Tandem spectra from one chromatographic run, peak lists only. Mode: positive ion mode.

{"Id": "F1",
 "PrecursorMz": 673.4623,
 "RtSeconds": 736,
 "mass": [383.3182,405.2981,406.3000,411.3520,439.3766,461.3628,605.3973,605.4750,606.4803,607.4791],
 "int": [12.0,14.9,4.8,4.4,8.8,7.3,3.6,100.0,53.8,7.5]}

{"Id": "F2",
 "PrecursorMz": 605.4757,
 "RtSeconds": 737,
 "mass": [109.0974,127.1123,183.1734,377.2645,383.3146,384.3196,405.2992,406.3061,411.3479,433.3310,439.3777,440.3792,441.3954,461.3598,462.3611,603.4376,605.4758],
 "int": [1.3,3.6,6.6,1.3,22.1,6.8,9.9,3.6,5.0,1.9,9.9,2.9,1.7,7.3,1.5,1.2,100.0]}

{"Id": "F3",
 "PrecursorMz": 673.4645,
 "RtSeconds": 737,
 "mass": [90.9750,127.1119,183.1747,383.3165,384.3178,405.2984,406.2959,433.3280,439.3811,440.3846,461.3581,605.4763,606.4784,607.4838],
 "int": [2.7,2.3,3.7,14.5,4.4,8.1,3.2,3.3,4.9,3.3,5.1,100.0,34.7,10.2]}

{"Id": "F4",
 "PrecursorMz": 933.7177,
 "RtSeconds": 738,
 "mass": [319.2259,637.4767,638.4727,653.4717,654.4761,930.6152,931.1155,931.6223,933.7156],
 "int": [3.7,6.3,2.2,2.5,1.8,1.2,1.8,2.6,100.0]}

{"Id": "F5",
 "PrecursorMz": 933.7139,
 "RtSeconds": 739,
 "mass": [319.2276,597.4876,637.4781,638.4852,653.4751,654.4761,930.6186,931.6422,933.7151],
 "int": [3.8,1.5,7.1,3.2,3.6,1.7,4.1,2.6,100.0]}

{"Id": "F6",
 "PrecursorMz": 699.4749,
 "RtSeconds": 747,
 "mass": [349.2330,521.4590,543.4338,631.4926,632.4961,633.4950],
 "int": [5.6,5.8,4.9,100.0,45.5,14.5]}

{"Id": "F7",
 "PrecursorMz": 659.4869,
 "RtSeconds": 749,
 "mass": [90.9769,301.2182,591.4969,592.4367,592.4979,593.5065,657.4549,657.5043],
 "int": [2.9,2.6,100.0,2.5,37.7,7.5,3.2,13.9]}

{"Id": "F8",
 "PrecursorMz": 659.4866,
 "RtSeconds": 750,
 "mass": [90.9752,301.2102,353.2695,547.4692,591.3488,591.4966,592.5010,593.5002,657.4373,657.5049],
 "int": [5.9,2.8,2.8,3.5,1.7,100.0,40.9,4.2,2.3,19.5]}

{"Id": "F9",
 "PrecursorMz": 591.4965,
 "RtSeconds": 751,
 "mass": [308.2976,309.2997,589.4242,591.4977],
 "int": [11.2,5.4,12.0,100.0]}

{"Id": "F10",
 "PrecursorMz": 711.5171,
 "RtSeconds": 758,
 "mass": [90.9741,643.5255,644.5327,645.5315],
 "int": [5.1,100.0,43.7,16.2]}

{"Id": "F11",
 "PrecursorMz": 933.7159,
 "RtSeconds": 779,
 "mass": [319.2247,597.4830,637.4825,638.4844,639.4931,640.4992,653.4727,654.4696,930.6158,931.1117,931.6070,933.7149],
 "int": [5.3,1.0,7.7,4.1,3.8,1.7,6.4,1.6,2.5,1.6,1.2,100.0]}

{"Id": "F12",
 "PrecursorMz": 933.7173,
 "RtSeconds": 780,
 "mass": [319.2265,637.4848,638.4922,639.4987,653.4767,654.4749,930.6135,931.1135,931.6095,933.7170],
 "int": [5.1,6.4,2.9,2.1,3.0,1.9,0.9,1.6,1.0,100.0]}

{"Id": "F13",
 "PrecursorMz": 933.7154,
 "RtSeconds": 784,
 "mass": [319.2247,597.4832,615.4964,637.4800,638.4897,639.4929,653.4766,654.4811,930.6357,931.1343,931.5560,931.7078,933.7156],
 "int": [4.4,1.1,1.1,7.4,2.0,1.0,3.0,1.6,2.5,1.1,1.0,1.6,100.0]}

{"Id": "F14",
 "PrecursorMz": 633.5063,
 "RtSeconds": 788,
 "mass": [155.1421,158.9636,226.9508,365.1073,411.3477,412.3383,433.3377,439.3755,461.3567,489.3902,633.5062],
 "int": [4.5,5.1,11.6,8.8,20.7,6.3,5.8,6.1,7.2,5.2,100.0]}

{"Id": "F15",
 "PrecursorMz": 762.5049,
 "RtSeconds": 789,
 "mass": [90.9735,95.0843,120.9645,121.1016,138.9730,145.9954,158.9627,164.0068,165.0099,200.9508,216.9200,226.9495,263.2392,294.9396,362.9300,420.8790,439.2263,440.2285,457.2338,482.2657,599.5023,600.5046,601.5086,621.4839,622.4868,623.4968,624.5023,639.5028,719.4597,720.4653,721.4570,759.4671,762.5063],
 "int": [2.4,2.7,44.3,2.3,2.1,4.8,5.1,100.0,2.7,4.5,8.3,21.8,3.9,2.6,5.2,3.2,8.9,4.3,5.5,2.8,48.5,20.5,5.1,82.0,34.7,4.7,3.6,4.5,45.6,15.6,3.5,2.7,71.1]}

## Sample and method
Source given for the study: food metagenome
MS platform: maXis
Sample: extract: ethanol; material: food and beverage; method: C18 RP-UHPLC, Bruker maXis Impact Q-TOF, positive mode LC-MS/MS
Title: Global Foodomics dataset 3500
